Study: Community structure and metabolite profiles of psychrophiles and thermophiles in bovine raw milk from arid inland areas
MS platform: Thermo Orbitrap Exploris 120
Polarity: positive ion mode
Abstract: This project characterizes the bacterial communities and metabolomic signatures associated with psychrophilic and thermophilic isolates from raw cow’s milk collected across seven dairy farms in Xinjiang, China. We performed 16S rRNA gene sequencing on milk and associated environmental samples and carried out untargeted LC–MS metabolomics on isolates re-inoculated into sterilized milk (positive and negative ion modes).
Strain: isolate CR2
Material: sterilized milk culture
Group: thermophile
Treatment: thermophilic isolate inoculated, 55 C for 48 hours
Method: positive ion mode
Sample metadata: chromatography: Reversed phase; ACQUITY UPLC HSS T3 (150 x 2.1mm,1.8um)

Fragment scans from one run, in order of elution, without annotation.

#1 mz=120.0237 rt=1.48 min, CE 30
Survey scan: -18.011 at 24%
strong (>30%): 119.0903 120.0238 120.0813

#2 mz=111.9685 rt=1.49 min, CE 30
strong (>30%): 88.0043 89.0020
medium (5-30%): 42.0339 78.9990 97.0096 98.0073

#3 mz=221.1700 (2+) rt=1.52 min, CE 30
strong (>30%): 58.0652 62.0601 102.0915 123.1169 258.1703
medium (5-30%): 81.0700 119.0491 124.1205 140.1436 178.1228 221.1702 259.1735 302.1962 380.2796
weak (<5%): 84.0809 103.0951 128.1069 163.0396

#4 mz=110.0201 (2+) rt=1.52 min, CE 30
strong (>30%): 77.9988 87.0041
medium (5-30%): 87.5054 88.0043 89.5068 98.5121 99.5123 113.9638 131.9744

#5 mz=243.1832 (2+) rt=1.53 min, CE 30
strong (>30%): 102.0917 302.1958
medium (5-30%): 60.7334 62.0601 65.5606 80.2319 114.7177 123.1167 183.6835

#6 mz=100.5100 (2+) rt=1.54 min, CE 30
strong (>30%): 56.9650 59.0605 79.0180
medium (5-30%): 47.9516 52.2115 55.0545 63.9333 67.5102 79.8487 82.0657 88.0046 89.0023 105.0764 129.4364 151.3444

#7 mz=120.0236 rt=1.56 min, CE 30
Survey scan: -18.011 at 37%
strong (>30%): 120.0239
medium (5-30%): 42.9911

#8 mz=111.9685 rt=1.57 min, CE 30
strong (>30%): 88.0043 89.0020
medium (5-30%): 42.0339 78.9990 97.0096 98.0073
weak (<5%): 70.9418

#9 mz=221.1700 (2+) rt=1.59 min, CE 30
strong (>30%): 58.0652 62.0602 102.0914 123.1171 258.1699
medium (5-30%): 69.9327 81.0701 84.9294 111.7210 119.0496 144.8738 163.0391 178.1231 221.1702 228.9431 259.1723 302.1982 380.2793

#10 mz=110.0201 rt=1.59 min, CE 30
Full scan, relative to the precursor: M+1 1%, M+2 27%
strong (>30%): 77.9989 87.0041
medium (5-30%): 42.0340 88.0043

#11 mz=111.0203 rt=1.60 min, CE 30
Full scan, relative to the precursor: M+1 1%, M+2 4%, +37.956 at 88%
strong (>30%): 77.9988 87.0041 88.0043
medium (5-30%): 42.0339 89.0020 97.0096

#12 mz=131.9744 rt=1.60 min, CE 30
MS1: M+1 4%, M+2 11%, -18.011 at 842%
strong (>30%): 86.0965
medium (5-30%): 71.9295 72.9373 89.9400 90.9478 107.9506 113.9638 125.9611 131.9747
weak (<5%): 88.0045

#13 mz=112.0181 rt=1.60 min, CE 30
strong (>30%): 88.0043 89.0020
medium (5-30%): 42.0339 78.9988 79.9968 97.0096 98.0072
weak (<5%): 70.9420 90.0007 100.0119

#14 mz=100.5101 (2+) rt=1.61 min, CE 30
strong (>30%): 59.0605 79.0179
medium (5-30%): 53.7767 56.9648 64.0753 64.1825 67.4903 67.5099 70.0126 73.6398 78.2518 83.0133 83.2888 128.0752 138.4468

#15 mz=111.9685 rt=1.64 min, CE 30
strong (>30%): 88.0043 89.0020 97.0097
medium (5-30%): 42.0339 78.9990 98.0073
weak (<5%): 90.0006

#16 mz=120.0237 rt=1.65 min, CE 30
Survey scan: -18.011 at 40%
strong (>30%): 119.0904 120.0236
medium (5-30%): 120.0815 120.0916

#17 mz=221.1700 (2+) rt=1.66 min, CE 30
strong (>30%): 58.0652 62.0603 102.0911 119.0498 123.1171 178.1227 221.1710 258.1699
medium (5-30%): 81.0702 163.0387 241.5478 393.6496

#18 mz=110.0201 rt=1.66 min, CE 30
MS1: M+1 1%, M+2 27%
strong (>30%): 77.9988 87.0041
medium (5-30%): 42.0339 88.0043
weak (<5%): 97.0096

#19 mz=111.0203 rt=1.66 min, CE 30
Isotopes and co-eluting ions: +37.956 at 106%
strong (>30%): 77.9988 87.0041 88.0043
medium (5-30%): 42.0339 89.0020 97.0096
weak (<5%): 96.0095

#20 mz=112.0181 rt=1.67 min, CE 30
strong (>30%): 88.0043 89.0020
medium (5-30%): 42.0339 78.9989 97.0097 98.0074
weak (<5%): 70.9419 79.9968 100.0119

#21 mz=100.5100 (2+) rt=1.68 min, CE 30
strong (>30%): 59.0605 79.0179
medium (5-30%): 45.8262 55.0545 56.9651 58.5148 69.6637 70.0127 88.0041 88.0234 89.0023 93.4493 112.3777

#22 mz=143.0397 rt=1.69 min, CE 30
strong (>30%): 113.9640 120.0238
medium (5-30%): 56.9423 97.0079 97.9691 102.0133 114.9654 118.9676 125.0238 131.9746

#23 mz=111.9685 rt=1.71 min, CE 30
strong (>30%): 88.0043 89.0020
medium (5-30%): 42.0339 78.9990 97.0096 98.0074
weak (<5%): 70.9419 79.9967

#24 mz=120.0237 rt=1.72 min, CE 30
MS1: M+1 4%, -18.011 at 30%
strong (>30%): 43.0140 120.0238

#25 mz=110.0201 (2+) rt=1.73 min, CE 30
strong (>30%): 77.9989 87.0042
medium (5-30%): 88.0043 89.5068 98.5122 99.5124 113.9639 131.9744
weak (<5%): 87.5054 96.0095

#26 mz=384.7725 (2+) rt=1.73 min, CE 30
strong (>30%): 101.7982 109.7515 116.7537 170.6221 170.6407 262.7473 284.6848 298.4830 334.7277

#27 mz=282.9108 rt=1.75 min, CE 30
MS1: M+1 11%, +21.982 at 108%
strong (>30%): 114.9420 127.0459 158.1324 207.1984 231.9003 236.8774 242.8575

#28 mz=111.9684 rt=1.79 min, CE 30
strong (>30%): 88.0043 89.0020
medium (5-30%): 42.0339 78.9990 97.0096 98.0072

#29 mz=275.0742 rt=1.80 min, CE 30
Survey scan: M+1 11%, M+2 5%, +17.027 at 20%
strong (>30%): 50.0423 78.9632 208.8826 229.8431 260.1292 265.9973 275.0727

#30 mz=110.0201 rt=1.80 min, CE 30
strong (>30%): 77.9988 87.0041
medium (5-30%): 42.0339 88.0043
weak (<5%): 97.0096

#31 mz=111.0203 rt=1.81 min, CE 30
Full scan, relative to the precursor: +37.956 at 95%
strong (>30%): 77.9988 87.0041 88.0043
medium (5-30%): 42.0339 89.0020 97.0097
weak (<5%): 96.0094

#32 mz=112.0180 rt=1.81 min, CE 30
strong (>30%): 88.0043 89.0020 97.0096
medium (5-30%): 42.0339 78.9989 90.0004 98.0073
weak (<5%): 70.9418

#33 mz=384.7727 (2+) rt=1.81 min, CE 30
strong (>30%): 139.5567 159.1154 284.6836 334.7283 384.7747

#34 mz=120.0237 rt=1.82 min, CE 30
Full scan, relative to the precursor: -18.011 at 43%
strong (>30%): 120.0240
medium (5-30%): 85.9500 93.0494

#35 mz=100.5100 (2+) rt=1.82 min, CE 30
strong (>30%): 59.0604 70.0127 79.0178
medium (5-30%): 56.9647 69.1582 77.4814 87.9462

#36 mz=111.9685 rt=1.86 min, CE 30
strong (>30%): 88.0043 89.0020
medium (5-30%): 42.0339 70.9418 78.9989 97.0097 98.0073
weak (<5%): 79.9970

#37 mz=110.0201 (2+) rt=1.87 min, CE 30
strong (>30%): 77.9988 87.0041
medium (5-30%): 87.5054 88.0043 89.5068 98.5121 99.5123 113.9638 131.9743

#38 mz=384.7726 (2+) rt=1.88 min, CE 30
strong (>30%): 234.1780 284.6846 334.7303
medium (5-30%): 94.4373 192.1351 285.1856 296.0663 335.2309 740.5459

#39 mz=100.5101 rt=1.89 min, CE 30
strong (>30%): 59.0603 79.0179 88.0232
medium (5-30%): 43.0179

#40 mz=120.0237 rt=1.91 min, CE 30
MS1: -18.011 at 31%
strong (>30%): 120.0241
medium (5-30%): 62.3036

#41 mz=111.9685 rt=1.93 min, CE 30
strong (>30%): 88.0043 89.0020 97.0097
medium (5-30%): 42.0339 78.9990 98.0073

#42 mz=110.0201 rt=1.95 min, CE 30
strong (>30%): 77.9988 87.0041
medium (5-30%): 42.0339 88.0043

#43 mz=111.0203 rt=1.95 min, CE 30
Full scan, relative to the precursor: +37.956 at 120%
strong (>30%): 77.9988 87.0041 88.0043
medium (5-30%): 42.0339 89.0020 97.0096

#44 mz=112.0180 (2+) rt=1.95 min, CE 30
strong (>30%): 88.0043 89.0020 99.5123
medium (5-30%): 70.9419 78.9990 88.5029 90.5069 97.0096 98.0072 100.0135 100.5101 115.9641 117.9596 133.9749
weak (<5%): 89.5024 90.0006 135.9700 138.9799

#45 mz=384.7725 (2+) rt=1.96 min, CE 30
strong (>30%): 83.2811 178.6160 284.6848 334.7280 454.1179 494.7518 528.3279

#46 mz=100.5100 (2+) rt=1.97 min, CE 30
strong (>30%): 59.0606 70.0129 79.0182
medium (5-30%): 63.1761 88.0045

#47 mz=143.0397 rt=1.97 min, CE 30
strong (>30%): 113.9638 120.0237
medium (5-30%): 56.9424 97.0080 97.9690 98.0602 102.0131 114.9650 118.9678 125.0240
weak (<5%): 60.9866 78.9973

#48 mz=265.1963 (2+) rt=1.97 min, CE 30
strong (>30%): 102.0915 123.1171 146.1190 346.2226
medium (5-30%): 57.5524 59.0446 81.0700 157.1581 167.1993 233.9586 271.7974

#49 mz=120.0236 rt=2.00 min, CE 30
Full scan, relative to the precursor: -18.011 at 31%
strong (>30%): 120.0234
medium (5-30%): 43.0179 53.9699 64.0101 103.0342 108.9254 113.9654

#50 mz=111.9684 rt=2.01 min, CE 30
strong (>30%): 88.0043 89.0020
medium (5-30%): 42.0339 97.0096 98.0073
weak (<5%): 70.9419 78.9989

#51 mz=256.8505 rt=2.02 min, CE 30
strong (>30%): 123.1168 143.0938 184.1343 185.9190 202.1071

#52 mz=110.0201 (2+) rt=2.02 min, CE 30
strong (>30%): 77.9988 87.0040
medium (5-30%): 87.5053 88.0042 89.5068 98.5121 99.5123 110.0201 113.9638 131.9743

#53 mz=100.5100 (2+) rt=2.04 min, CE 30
strong (>30%): 59.0605 70.0128 79.0177 88.0045
medium (5-30%): 53.4556 55.0543 56.9650 67.5102 79.0129 83.0126 88.0231 89.0023 93.4361 151.0834

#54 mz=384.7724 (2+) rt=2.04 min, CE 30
strong (>30%): 142.9814 146.4985 150.1862 238.5819 284.6836 330.8260 334.7293 384.7698
medium (5-30%): 139.2781

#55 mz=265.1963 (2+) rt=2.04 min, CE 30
strong (>30%): 102.0914 123.1171 146.1175 346.2216
medium (5-30%): 58.5409 59.8581 62.0600 62.2814 65.9053 81.0703 113.1114 168.9918 265.1958 302.1953 347.2236

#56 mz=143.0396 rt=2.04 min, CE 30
strong (>30%): 113.9638 120.0237
medium (5-30%): 56.9425 78.9972 97.0079 97.9689 98.0601 102.0132 114.9655 118.9673 125.0240

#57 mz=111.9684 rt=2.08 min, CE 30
strong (>30%): 88.0043 89.0020 97.0096
medium (5-30%): 42.0339 70.9418 78.9990 98.0073

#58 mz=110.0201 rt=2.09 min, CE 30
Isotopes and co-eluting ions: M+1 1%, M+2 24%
strong (>30%): 77.9988 87.0041
medium (5-30%): 42.0339 88.0042 110.0201

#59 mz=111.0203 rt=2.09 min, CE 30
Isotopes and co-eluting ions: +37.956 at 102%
strong (>30%): 77.9989 87.0042 88.0043
medium (5-30%): 42.0340 89.0020 97.0096
weak (<5%): 96.0095

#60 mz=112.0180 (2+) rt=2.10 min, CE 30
strong (>30%): 88.0043 89.0020 99.5124
medium (5-30%): 70.9420 78.9988 79.9966 88.5029 90.0006 90.5070 91.5046 97.0096 98.0073 100.0136 100.5100 115.9640 117.9594 133.9749 138.9803

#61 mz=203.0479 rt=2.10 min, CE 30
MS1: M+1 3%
strong (>30%): 156.0390
medium (5-30%): 157.0425

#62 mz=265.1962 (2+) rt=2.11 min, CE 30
strong (>30%): 102.0914 123.1171 146.1181 346.2238
medium (5-30%): 62.0600 71.1019 81.0700 188.9970 213.7531 215.1506 265.1962 301.4076 302.1945

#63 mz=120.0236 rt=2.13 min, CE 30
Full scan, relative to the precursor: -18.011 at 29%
strong (>30%): 120.0240
medium (5-30%): 73.0844 113.9637

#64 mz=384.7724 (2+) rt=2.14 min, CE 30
strong (>30%): 102.6208 118.6318 211.1855 264.6681 284.6815 332.2089 334.7281 335.2277 384.7750

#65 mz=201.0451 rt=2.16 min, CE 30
strong (>30%): 154.0420 156.0390
medium (5-30%): 155.0455

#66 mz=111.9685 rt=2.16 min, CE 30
strong (>30%): 88.0043 89.0020 97.0096
medium (5-30%): 42.0339 78.9988 98.0073 100.0119

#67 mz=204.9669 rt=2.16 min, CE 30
strong (>30%): 114.9712 149.0246 156.0394 157.0423 158.0457 188.0712
medium (5-30%): 146.0609

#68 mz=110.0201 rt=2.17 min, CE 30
strong (>30%): 77.9988 87.0040
medium (5-30%): 42.0339 88.0042 110.0201

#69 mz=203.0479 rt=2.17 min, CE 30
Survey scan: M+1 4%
strong (>30%): 156.0390
medium (5-30%): 157.0424

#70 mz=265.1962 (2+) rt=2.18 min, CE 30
strong (>30%): 57.9093 62.0603 76.8953 81.0700 86.1088 95.0333 101.4082 102.0914 104.6727 123.1168 146.1178 346.2245

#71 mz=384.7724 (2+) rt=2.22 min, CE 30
strong (>30%): 92.8205 102.0786 135.0381 234.1770 264.6669 284.6836 334.7305 357.9029 384.7713 445.2286 574.2496

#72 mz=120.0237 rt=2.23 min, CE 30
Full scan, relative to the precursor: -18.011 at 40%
strong (>30%): 43.0182 96.0333 120.0238
medium (5-30%): 48.0553

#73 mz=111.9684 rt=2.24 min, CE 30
strong (>30%): 88.0043 89.0020 97.0096
medium (5-30%): 42.0339 78.9989 98.0073 100.0120

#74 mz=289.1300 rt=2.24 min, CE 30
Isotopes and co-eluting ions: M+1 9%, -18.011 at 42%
strong (>30%): 229.0960
medium (5-30%): 51.0412 145.0286 171.0650 253.1082
